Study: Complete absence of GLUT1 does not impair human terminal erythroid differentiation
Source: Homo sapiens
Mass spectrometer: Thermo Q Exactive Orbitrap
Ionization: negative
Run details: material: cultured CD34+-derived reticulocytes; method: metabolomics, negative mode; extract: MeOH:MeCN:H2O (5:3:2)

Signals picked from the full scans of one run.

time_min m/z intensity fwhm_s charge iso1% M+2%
2.53 790.537 2.8e4 13 - - -
2.53 361.263 1.5e4 2 - - -
2.53 97.064 9.8e3 6 - - -
2.53 221.081 9.6e3 13 - - -
2.53 548.425 7.7e3 8 - - -
2.53 98.970 7.7e3 2 - - -
2.53 541.426 5.0e4 6 1 44 -
2.53 821.566 2.5e4 12 - - -
2.53 528.309 2.5e4 3 - - -
2.53 530.289 2.1e4 2 - - -
2.53 846.622 2.0e4 5 - - -
2.53 613.559 1.5e4 26 - - -
2.53 713.491 1.5e4 6 - - -
2.53 381.374 1.2e4 6 - - -
2.53 285.243 1.2e4 5 - - -
2.53 855.593 1.1e4 15 - - -
2.53 593.392 1.1e4 4 - - -
2.53 791.601 1.1e4 4 - - -
2.53 409.272 1.0e4 10 - - -
2.53 273.134 8.9e3 11 - - -
2.53 833.610 8.8e3 8 - - -
2.53 447.236 8.6e3 2 - - -
2.53 135.049 8.2e3 10 - - -
2.53 689.496 8.2e3 9 - - -
2.53 237.149 8.0e3 3 - - -
2.53 433.263 7.9e3 7 - - -
2.53 611.383 7.7e3 4 - - -
2.53 298.156 7.3e3 3 - - -
2.54 93.000 1.1e4 5 - - -
2.54 145.049 1.0e4 4 - - -
2.54 313.165 8.7e3 10 - - -
2.54 187.060 7.6e3 9 - - -
2.54 288.072 6.7e3 7 - - -
2.55 868.607 1.5e4 21 - - -
2.55 146.965 1.1e4 27 - - -
2.55 159.101 1.0e4 15 - - -
2.55 807.587 9.2e3 6 - - -
2.55 395.243 9.1e3 7 - - -
2.55 219.102 8.7e3 4 - - -
2.55 466.330 8.6e3 7 - - -
2.55 373.295 8.3e3 5 - - -
2.55 229.108 6.9e3 4 - - -
2.55 785.670 2.9e4 35 - - -
2.55 889.572 2.1e4 5 - - -
2.55 556.304 1.8e4 2 - - -
2.55 595.373 1.3e4 33 - - -
2.55 581.358 9.7e3 6 - - -
2.55 127.075 8.8e3 5 - - -
2.55 145.086 8.6e3 10 - - -
2.55 424.273 7.7e3 7 - - -
2.56 858.528 9.9e3 5 - - -
2.57 299.259 2.3e4 2 - - -
2.57 117.018 7.6e3 6 - - -
2.57 142.924 7.1e3 6 - - -
2.57 137.985 7.1e3 8 - - -
2.57 152.034 5.6e3 2 - - -
2.57 329.248 6.8e4 2 1 21 -
2.57 306.135 5.1e4 2 - - -
2.57 430.215 3.6e4 2 - - -
2.57 247.170 2.2e4 2 - - -
2.57 475.391 2.1e4 7 - - -
2.57 271.119 1.0e4 10 - - -
2.57 161.044 1.0e4 10 - - -
2.57 179.988 9.3e3 4 - - -
2.57 118.028 8.0e3 7 - - -
2.57 163.060 8.0e3 4 - - -
2.57 149.993 7.4e3 2 - - -
2.57 167.019 7.0e3 3 - - -
2.58 461.116 2.7e4 7 1 36 -
2.58 455.277 7.2e3 3 - - -
2.59 584.516 1.2e4 2 - - -
2.59 225.061 5.4e3 3 - - -
2.60 341.270 1.7e4 3 - - -
2.60 684.957 1.4e4 13 - - -
2.60 832.512 1.1e4 17 - - -
2.60 687.474 8.5e3 2 - - -
2.60 351.072 8.2e3 2 - - -
2.60 419.301 8.2e3 3 - - -
2.60 166.013 7.8e3 4 - - -
2.60 369.301 7.7e3 2 - - -
2.60 136.039 7.6e3 6 - - -
2.60 733.551 7.4e3 3 - - -
2.62 301.217 1.4e4 2 - - -
2.62 341.197 3.1e4 3 - - -
2.62 464.278 3.1e4 6 1 33 -
2.62 583.513 3.1e4 4 - - -
2.62 688.492 2.2e4 17 - - -
2.62 387.203 1.4e4 3 - - -
2.62 407.294 1.3e4 3 - - -
2.62 401.218 1.3e4 3 - - -
2.62 384.312 1.1e4 2 - - -
2.62 434.318 1.1e4 2 - - -
2.62 248.080 1.0e4 9 - - -
2.62 159.029 8.5e3 10 - - -
2.62 111.007 7.9e3 7 - - -
2.62 99.007 6.4e3 6 - - -
2.62 466.310 6.4e3 3 - - -
2.62 159.941 5.4e3 4 - - -
2.63 127.039 7.7e3 3 - - -
2.63 130.943 6.3e3 2 - - -
2.63 74.989 2.2e4 2 - - -
2.63 869.610 7.6e3 2 - - -
2.64 581.140 7.7e4 2 - - -
2.64 582.141 5.3e4 2 1 48 -
2.64 298.046 4.4e4 2 - - -
2.64 299.044 3.5e4 2 - - -
2.64 93.017 1.7e4 2 - - -
2.64 419.152 7.5e3 3 - - -
2.64 131.034 7.2e3 12 - - -
2.64 149.993 6.7e3 4 - - -
2.65 167.037 4.9e4 3 - - -
2.65 329.248 3.2e4 2 - - -
2.65 478.294 2.3e4 4 - - -
2.65 92.020 2.2e4 2 - - -
2.65 316.074 1.8e4 2 - - -
2.65 779.577 1.7e4 8 - - -
2.65 743.542 1.2e4 18 - - -
2.65 243.053 1.1e4 2 - - -
2.65 119.945 8.9e3 8 - - -
2.65 145.049 7.5e3 9 - - -
2.65 612.331 7.2e3 3 - - -
2.65 187.133 6.3e3 6 - - -
2.65 803.564 4.7e4 14 - - -
2.65 819.551 2.7e4 19 - - -
2.65 151.039 2.1e4 32 - - -
2.65 744.552 1.4e4 4 1 57 -
2.65 764.554 1.4e4 9 - - -
2.65 822.573 1.4e4 20 - - -
2.65 150.008 1.3e4 3 - - -
2.65 788.545 1.3e4 9 - - -
2.65 391.358 1.2e4 5 - - -
2.65 724.527 1.0e4 17 - - -
2.65 843.594 1.0e4 13 - - -
2.65 528.309 9.9e3 2 - - -
2.65 769.558 9.4e3 4 - - -
2.65 367.243 8.6e3 13 - - -
2.65 858.528 8.1e3 7 - - -
2.65 805.616 7.9e3 8 - - -
2.65 551.362 7.4e3 6 - - -
2.66 817.580 4.8e4 6 - - -
2.66 819.595 4.4e4 28 1 29 -
2.66 837.548 2.1e4 20 - - -
2.66 736.492 9.3e3 9 - - -
2.66 225.061 7.4e3 3 - - -
2.66 807.586 6.8e3 8 - - -
2.67 699.477 7.7e4 4 - - -
2.67 515.214 6.0e4 2 1 38 -
2.67 569.201 3.5e4 2 - - -
2.67 786.530 2.4e4 17 1 48 -
2.67 795.551 2.1e4 12 - - -
2.67 596.220 1.8e4 2 - - -
2.67 830.590 1.5e4 19 - - -
2.67 506.288 1.5e4 3 - - -
2.67 791.542 1.5e4 4 - - -
2.67 829.577 1.4e4 25 - - -
2.67 367.358 1.1e4 5 - - -
2.67 701.538 1.1e4 9 - - -
2.67 102.018 9.1e3 18 - - -
2.67 144.065 8.3e3 3 - - -
2.67 726.498 8.2e3 6 - - -
2.67 550.315 7.7e3 3 - - -
2.67 161.934 7.5e3 12 - - -
2.67 215.128 6.9e3 11 - - -
2.67 248.080 9.2e3 6 - - -
2.69 747.518 6.3e4 6 - - -
2.69 337.311 1.6e4 4 - - -
2.69 763.587 1.0e4 13 - - -
2.69 663.488 8.7e3 11 - - -
2.69 140.985 5.2e3 2 - - -
2.70 299.259 2.9e4 4 - - -
2.71 738.538 1.0e4 10 - - -
2.71 833.610 8.4e3 6 - - -
2.71 288.072 6.3e3 3 - - -
2.72 327.181 6.8e3 3 - - -
2.72 461.364 6.1e3 4 - - -
2.72 571.512 5.8e4 2 1 36 -
2.72 844.562 1.0e4 15 - - -
2.72 227.014 7.9e3 3 - - -
2.72 216.054 7.7e3 7 - - -
2.72 221.081 7.6e3 2 - - -
2.72 715.610 7.3e3 5 - - -
2.73 452.278 4.5e4 5 - - -
2.73 836.544 4.4e4 20 - - -
2.73 808.513 4.1e4 12 1 47 -
2.73 792.528 3.1e4 18 - - -
2.73 547.421 2.0e4 39 - - -
2.73 844.606 1.4e4 20 - - -
2.73 820.555 1.3e4 19 - - -
2.73 824.545 1.2e4 14 - - -
2.73 733.551 1.1e4 8 - - -
2.73 780.567 9.9e3 7 - - -
2.73 271.228 8.9e3 7 - - -
2.73 127.075 7.4e3 13 - - -
2.74 773.534 3.9e4 5 - - -
2.74 437.327 3.1e4 2 - - -
2.74 393.301 2.7e4 2 - - -
2.74 690.582 1.8e4 5 - - -
2.74 125.023 1.5e4 2 - - -
2.74 92.926 1.2e4 18 - - -
2.74 847.626 1.1e4 20 - - -
2.74 608.526 1.0e4 5 - - -
2.74 745.139 1.0e4 7 - - -
2.74 199.006 1.0e4 3 - - -
2.74 838.597 9.9e3 16 - - -
2.74 687.475 9.0e3 7 - - -
2.74 581.357 8.7e3 3 - - -
2.74 549.383 8.4e3 13 - - -
2.74 289.087 8.3e3 10 - - -
2.74 159.101 7.8e3 3 - - -
2.74 787.673 7.8e3 5 - - -
2.74 503.209 7.1e3 5 - - -
2.74 845.566 9.4e3 14 - - -
2.76 99.007 6.9e3 5 - - -
2.76 381.338 9.6e3 3 - - -
2.76 94.923 8.6e3 5 - - -
2.77 150.001 1.4e4 9 - - -
2.77 135.049 1.0e4 10 - - -
2.77 393.312 9.5e3 14 - - -
2.77 726.544 8.6e3 11 - - -
2.77 225.061 6.7e3 8 - - -
2.78 475.391 2.1e4 18 - - -
2.78 257.103 8.2e3 5 - - -
2.78 159.029 8.0e3 11 - - -
2.78 299.150 6.9e3 8 - - -
2.78 466.310 6.7e3 4 - - -
2.78 155.107 6.4e3 8 - - -
2.78 161.912 5.0e4 41 - - -
2.78 725.996 1.7e4 28 - - -
2.78 769.558 9.8e3 6 - - -
2.78 818.548 9.2e3 14 - - -
2.78 189.058 8.4e3 8 - - -
2.78 125.898 8.2e3 5 - - -
2.78 271.228 8.0e3 3 - - -
2.78 231.087 8.0e3 6 - - -
2.78 90.026 7.7e3 6 - - -
2.78 217.108 7.5e3 5 - - -
2.78 571.437 7.5e3 2 - - -
2.78 715.511 7.0e3 3 - - -
2.78 68.013 6.3e3 6 - - -
2.78 153.091 6.2e3 8 - - -
2.79 478.294 2.0e4 4 - - -
2.79 476.385 1.3e4 7 - - -
2.79 622.542 1.1e4 6 - - -
2.79 539.326 1.0e4 15 - - -
2.79 237.149 8.7e3 11 - - -
2.79 596.121 7.9e3 2 - - -
2.79 702.543 7.4e3 6 - - -
2.79 487.419 7.1e3 7 - - -
2.79 221.066 6.3e3 8 - - -
2.80 407.316 3.1e4 2 - - -
2.80 271.119 9.2e3 27 - - -
2.80 229.144 7.3e3 3 - - -
2.80 559.336 6.2e3 2 - - -
2.80 236.096 6.1e3 3 - - -
2.80 288.073 6.6e3 2 - - -
2.80 216.054 6.1e3 3 - - -
2.81 150.888 2.0e4 10 - - -
2.81 392.320 1.8e4 7 - - -
2.81 181.025 6.4e3 4 - - -
2.81 179.988 6.3e3 5 - - -
2.81 111.044 6.1e3 3 - - -
2.82 282.244 1.5e4 2 - - -
2.82 161.044 8.6e3 9 - - -
2.82 860.543 8.1e3 3 - - -
2.82 118.028 7.4e3 9 - - -
2.82 159.101 6.9e3 2 - - -
2.83 616.358 9.9e3 8 - - -
2.83 140.985 9.6e3 7 - - -
2.83 273.098 6.9e3 3 - - -
2.83 227.129 4.9e3 3 - - -
2.83 363.327 1.2e4 4 - - -
2.83 225.149 7.3e3 4 - - -
2.84 355.285 1.5e4 3 - - -
2.85 481.332 5.2e4 2 1 28 -
2.85 194.905 2.1e4 13 - - -
2.85 118.898 1.5e4 11 - - -
2.85 341.270 2.4e4 2 - - -
2.85 109.039 2.0e4 3 - - -
2.85 223.798 1.7e4 3 - - -
2.85 145.050 1.3e4 4 - - -
2.85 215.032 1.2e4 8 - - -
2.85 598.497 1.1e4 5 - - -
2.85 457.258 9.6e3 4 - - -
2.85 125.899 8.6e3 4 - - -
2.85 140.034 6.9e3 4 - - -
2.86 568.362 5.6e4 20 1 26 -
2.86 530.325 2.2e4 4 - - -
2.86 799.550 1.4e4 7 1 70 -
2.86 112.039 7.9e3 14 - - -
2.86 824.544 6.5e3 5 - - -
2.86 170.045 6.1e3 3 - - -
2.86 149.060 5.5e3 5 - - -
2.87 614.358 7.0e4 8 - - -
2.87 583.381 2.0e4 14 - - -
2.87 821.646 1.5e4 8 1 71 -
2.87 167.019 9.8e3 16 - - -
2.87 647.306 9.3e3 3 - - -
2.87 744.553 7.7e3 5 - - -
2.87 138.895 7.7e3 5 - - -
2.87 79.956 6.2e3 5 - - -
2.87 315.145 6.0e3 5 - - -
2.87 152.034 5.9e3 3 - - -
2.87 241.181 5.5e3 5 - - -
2.88 485.272 6.0e4 4 1 41 -
2.88 681.551 2.4e4 5 - - -
2.88 755.527 2.2e4 7 1 43 -
2.88 413.338 1.9e4 2 - - -
2.88 656.459 7.8e3 3 - - -
2.88 259.118 7.5e3 7 - - -
2.88 136.897 1.8e4 6 - - -
2.88 399.322 1.2e4 2 - - -
2.88 253.093 1.0e4 3 - - -
2.88 570.331 9.5e3 3 - - -
2.88 103.038 6.3e3 5 - - -
2.89 615.360 2.4e4 11 - - -
2.89 682.591 8.6e3 5 - - -
2.89 823.646 8.0e3 4 - - -
2.90 582.378 7.1e4 18 - - -
2.90 242.176 2.7e4 3 - - -
2.90 513.363 1.3e4 4 - - -
2.90 443.259 1.1e4 9 - - -
2.90 725.996 8.9e3 5 - - -
2.90 757.526 8.5e3 4 - - -
2.90 804.613 6.7e3 2 - - -
2.90 158.081 6.5e3 3 - - -
2.90 175.079 6.1e3 7 - - -
2.90 367.215 6.0e3 4 - - -
2.92 183.102 7.5e3 6 - - -
2.92 155.107 1.2e4 29 - - -
2.92 150.988 9.4e3 7 - - -
2.92 77.934 9.2e3 2 - - -
2.92 110.023 8.6e3 2 - - -
2.92 605.398 8.0e3 2 - - -
2.92 207.105 7.5e3 8 - - -
2.92 227.092 6.6e3 7 - - -
2.92 100.924 6.0e3 7 - - -
2.93 588.341 7.0e4 6 - - -
2.93 337.236 6.8e4 2 - - -
2.93 746.513 6.4e4 23 - - -
2.93 511.473 5.8e4 1 - - -
2.93 138.889 5.3e4 3 - - -
2.93 301.238 4.6e4 2 - - -
2.93 323.220 4.2e4 2 - - -
2.93 654.461 4.1e4 1 - - -
2.93 441.263 4.0e4 2 - - -
2.93 724.486 3.6e4 3 2 87 -
2.93 697.463 3.3e4 1 - - -
2.93 313.192 2.6e4 2 - - -
2.93 427.218 2.3e4 3 - - -
2.93 731.436 2.3e4 3 - - -
2.93 248.973 2.2e4 51 - - -
2.93 561.437 2.1e4 4 - - -
2.93 495.318 2.1e4 2 - - -
2.93 559.336 1.7e4 16 - - -
2.93 897.812 1.7e4 1 - - -
2.93 353.200 1.6e4 44 - - -
2.93 613.559 1.4e4 14 - - -
2.93 797.552 1.4e4 10 - - -
2.93 229.108 1.4e4 10 - - -
2.93 125.096 1.4e4 3 - - -
2.93 115.002 1.3e4 48 - - -
2.93 141.091 1.3e4 4 - - -
2.93 734.476 1.2e4 6 - - -
2.93 111.007 1.2e4 10 - - -
2.93 236.096 1.2e4 40 - - -
2.93 790.539 1.1e4 2 - - -
2.93 257.139 1.0e4 43 - - -
2.93 327.180 1.0e4 5 - - -
2.93 150.008 9.8e3 7 - - -
2.93 113.023 9.3e3 26 - - -
2.93 288.072 8.5e3 6 - - -
2.93 826.559 8.1e3 6 - - -
2.94 353.209 1.4e4 2 - - -
2.94 392.319 1.3e4 4 - - -
2.94 217.107 1.1e4 4 - - -
2.94 227.165 8.8e3 11 - - -
2.94 319.264 8.6e3 1 - - -
2.94 163.060 5.8e3 4 - - -
2.94 521.394 2.6e4 4 - - -
2.94 436.283 1.1e4 7 - - -
2.94 90.026 1.1e4 47 - - -
2.94 168.029 8.2e3 14 - - -
2.94 118.028 7.5e3 4 - - -
2.94 423.074 7.2e3 4 - - -
2.94 816.537 6.7e3 4 - - -
2.94 152.034 6.7e3 4 - - -
2.95 158.974 1.8e4 31 - - -
2.95 331.264 1.5e4 2 - - -
2.95 125.899 1.0e4 4 - - -
2.95 844.563 8.9e3 2 - - -
2.95 473.220 8.3e3 3 - - -
2.95 112.039 7.8e3 4 - - -
2.95 393.312 7.0e3 9 - - -
2.95 172.141 6.7e3 5 - - -
2.96 110.999 2.2e4 50 - - -
2.96 96.008 8.4e3 33 - - -
2.96 161.044 8.1e3 8 - - -
2.96 643.578 7.6e3 4 - - -
2.96 136.990 7.0e3 2 - - -
2.96 109.039 6.8e3 5 - - -
